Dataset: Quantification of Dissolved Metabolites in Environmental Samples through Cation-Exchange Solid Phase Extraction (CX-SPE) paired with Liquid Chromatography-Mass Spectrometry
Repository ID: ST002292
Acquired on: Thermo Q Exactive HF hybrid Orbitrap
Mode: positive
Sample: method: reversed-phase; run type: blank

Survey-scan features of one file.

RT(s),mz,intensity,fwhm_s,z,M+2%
579,562.287,9.6e4,3,1,-
579,209.077,1.6e5,6,-,-
579,278.091,4.6e4,3,-,-
579,199.170,4.2e4,13,-,-
580,124.041,1.2e5,12,-,-
580,322.274,5.4e4,7,-,-
580,367.231,4.1e4,3,-,-
580,102.092,1.7e5,8,-,-
580,327.160,1.5e5,3,1,-
580,539.211,7.5e4,4,-,-
580,372.218,4.8e4,3,-,-
580,442.202,4.2e4,3,-,-
581,317.212,3.0e5,4,-,-
581,329.215,7.8e4,11,-,-
581,181.015,5.2e4,3,-,-
581,295.227,6.2e4,10,-,-
581,269.209,3.9e4,3,-,-
582,468.166,7.4e4,4,-,-
582,488.208,7.1e4,4,-,-
582,359.128,6.9e4,4,-,-
582,496.197,4.4e4,2,-,-
582,171.006,2.4e5,620,-,-
582,256.227,1.2e5,6,-,-
582,488.099,9.5e4,7,-,-
582,404.265,1.0e5,5,-,-
583,355.239,2.6e5,3,1,-
583,219.138,1.4e5,3,2,-
583,299.259,1.1e5,3,-,-
583,313.235,1.5e5,3,-,-
583,281.248,1.3e5,3,-,-
584,291.253,1.9e5,3,1,-
584,347.128,5.3e4,7,-,-
584,218.065,5.0e4,2,-,-
584,334.296,4.4e4,3,-,-
584,181.014,4.2e4,5,-,-
584,332.150,2.2e5,3,1,-
584,336.311,1.1e5,3,-,-
584,465.201,9.8e4,5,-,-
584,433.184,8.5e4,6,-,-
584,439.202,6.8e4,5,-,-
584,315.123,1.9e5,4,1,-
584,151.097,5.8e4,3,-,-
584,246.578,4.0e4,3,-,-
585,410.160,8.5e4,5,-,-
585,222.533,6.7e4,3,-,-
585,430.202,2.0e5,4,1,-
585,267.091,7.2e4,3,-,-
585,371.327,6.0e4,3,-,-
586,230.248,8.9e4,4,-,-
586,300.098,4.2e4,5,-,-
586,335.280,2.9e5,3,1,-
586,380.338,9.9e4,3,-,-
587,437.175,8.8e4,3,-,-
587,472.213,6.3e4,3,1,-
587,239.623,1.8e5,3,2,-
587,357.262,1.5e5,3,-,-
588,401.288,1.8e5,4,1,-
588,297.243,1.4e5,4,1,-
588,279.232,1.3e5,3,1,-
588,424.364,5.4e4,3,-,-
588,458.197,4.4e4,2,-,-
588,147.008,4.0e4,85,-,-
588,379.306,1.4e5,3,1,-
588,315.253,1.3e5,3,1,-
588,218.130,9.6e4,3,2,-
588,356.280,8.6e4,3,-,-
588,337.235,5.5e4,2,-,-
588,332.280,1.9e5,3,1,-
588,274.036,4.2e4,6,-,-
589,247.227,5.0e4,3,-,-
589,181.014,4.3e4,5,-,-
589,331.231,2.7e5,7,1,-
589,106.029,9.3e4,56,-,-
589,94.547,8.3e4,4,-,-
589,310.274,7.6e4,3,-,-
589,299.035,7.9e4,5,-,-
589,445.314,6.4e4,2,-,-
589,183.989,4.7e4,6,-,-
589,423.332,4.6e4,3,-,-
590,299.259,1.7e5,3,-,-
590,484.385,1.0e5,2,-,-
590,281.248,8.2e4,3,-,-
590,317.269,4.2e4,2,-,-
590,219.138,9.8e4,3,-,-
590,528.412,6.8e4,2,-,-
591,303.232,7.6e4,4,-,-
591,207.175,4.0e4,8,-,-
591,234.162,4.4e4,4,-,-
592,102.092,1.7e5,14,-,-
592,267.172,7.7e4,4,-,-
592,181.014,4.3e4,5,-,-
594,230.118,4.5e4,60,-,-
594,209.077,1.3e5,21,-,-
594,352.155,7.2e4,7,-,-
594,410.052,5.8e4,5,-,-
594,493.232,5.7e4,5,-,-
594,200.201,1.5e5,3,-,-
594,181.014,5.1e4,2,-,-
594,467.233,4.3e4,5,-,-
595,442.202,2.3e5,5,1,-
595,461.215,6.7e4,6,-,-
595,317.940,4.1e4,35,-,-
595,502.242,2.0e5,5,1,-
595,313.180,1.1e5,3,1,-
595,273.091,7.8e4,5,2,-
595,218.130,5.9e4,7,-,-
595,425.175,3.9e4,5,-,-
595,470.233,6.9e4,5,-,-
595,181.014,4.9e4,4,-,-
595,332.280,4.1e4,6,-,-
596,468.166,6.2e4,5,-,-
596,314.114,4.3e4,4,-,-
596,387.228,3.8e4,2,-,-
596,374.254,5.3e4,4,-,-
597,373.089,4.5e4,7,-,-
597,246.578,8.1e4,4,-,-
597,380.150,4.3e4,4,-,-
597,124.041,1.1e5,3,-,-
597,239.623,7.4e4,6,2,-
598,267.091,7.2e4,3,-,-
598,315.253,1.4e5,6,1,-
598,372.096,1.1e5,9,-,-
598,102.026,4.9e4,3,-,-
598,183.989,4.1e4,8,-,-
599,302.306,1.9e5,7,1,-
599,167.549,1.1e5,88,-,-
599,488.099,4.5e4,21,-,-
600,274.036,2.5e5,5,1,-
600,167.994,1.5e5,11,-,-
600,181.014,4.0e4,3,-,-
600,334.238,4.0e4,3,-,-
601,127.045,9.0e4,339,-,-
601,111.522,4.4e4,13,-,-
601,435.196,4.0e4,2,-,-
601,218.102,1.4e5,3,-,-
601,187.112,4.0e4,3,-,-
601,440.175,6.3e4,3,-,-
601,258.280,4.1e4,7,-,-
601,486.228,4.1e4,4,-,-
602,458.197,1.7e5,5,1,-
602,115.517,3.9e4,8,-,-
602,303.232,6.2e4,3,-,-
602,102.092,1.6e5,5,-,-
603,181.014,4.9e4,3,-,-
603,500.207,4.2e4,5,-,-
603,260.576,3.9e4,4,-,-
603,380.150,1.5e5,3,1,-
603,102.041,7.7e4,3,-,-
603,536.244,5.9e4,4,-,-
603,408.181,7.5e4,4,1,-
604,420.290,4.0e4,3,-,-
604,124.041,1.1e5,5,-,-
605,249.185,6.3e4,3,-,-
605,298.253,5.1e4,34,-,-
605,162.985,7.7e4,211,-,-
605,313.228,5.0e4,9,-,-
605,269.211,4.3e4,7,-,-
605,495.091,4.1e4,9,-,-
606,103.032,2.4e5,131,-,-
606,103.034,4.9e4,13,-,-
607,285.112,2.5e5,3,1,-
607,301.217,4.6e4,4,-,-
607,470.197,4.5e4,6,-,-
607,453.217,6.1e4,5,-,-
607,166.065,1.3e5,441,-,-
607,336.254,7.2e4,3,-,-
608,255.232,1.1e5,5,-,-
608,479.216,7.1e4,5,-,-
608,313.238,4.8e4,6,-,-
608,459.176,3.9e4,5,-,-
608,307.106,4.5e4,4,-,-
609,347.216,2.3e5,3,1,-
609,447.199,9.3e4,5,1,-
609,199.169,3.9e4,4,-,-
609,279.232,8.6e4,8,-,-
609,222.536,5.8e4,6,-,-
609,123.548,4.0e4,43,-,-
609,325.238,7.7e4,4,-,-
610,102.092,1.6e5,15,-,-
611,258.280,1.7e5,3,1,-
611,95.050,2.7e5,3,-,-
612,188.564,2.9e5,3,-,-
612,124.041,1.2e5,8,-,-
612,274.993,1.9e5,452,-,-
613,500.208,5.0e4,5,-,-
613,108.023,3.9e4,32,-,-
613,181.015,4.7e4,7,-,-
613,310.253,4.1e4,34,-,-
614,536.244,5.8e4,4,1,-
614,94.546,1.2e5,9,-,-
614,251.201,5.8e4,4,-,-
614,319.227,2.9e5,3,1,-
614,458.197,1.4e5,7,1,-
614,221.117,1.3e5,3,-,-
614,293.212,6.5e4,13,-,-
614,219.607,6.4e4,3,-,-
614,240.630,5.0e4,4,-,-
614,165.055,4.3e4,4,-,-
614,240.120,4.1e4,3,-,-
614,147.044,7.6e4,3,-,-
